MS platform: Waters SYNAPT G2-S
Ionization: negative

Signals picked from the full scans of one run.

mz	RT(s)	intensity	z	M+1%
229.913	846	2.0e2	-	-
323.857	851	4.9e2	-	-
227.883	851	3.4e2	-	-
321.855	851	2.6e2	-	-
627.776	851	2.3e2	-	-
385.866	851	2.1e2	-	-
501.860	851	1.9e2	-	-
358.814	851	1.8e2	-	-
261.888	851	1.7e2	-	-
114.934	851	1.3e2	-	-
341.847	854	2.1e2	-	-
250.837	854	1.8e2	-	-
459.838	854	1.7e2	-	-
295.906	854	1.6e2	-	-
154.947	854	1.2e2	-	-
511.854	857	2.1e2	-	-
369.861	857	2.0e2	-	-
357.875	857	2.0e2	-	-
397.000	857	2.0e2	-	-
399.862	857	1.4e2	-	-
601.821	865	2.5e2	-	-
381.833	874	2.5e2	-	-
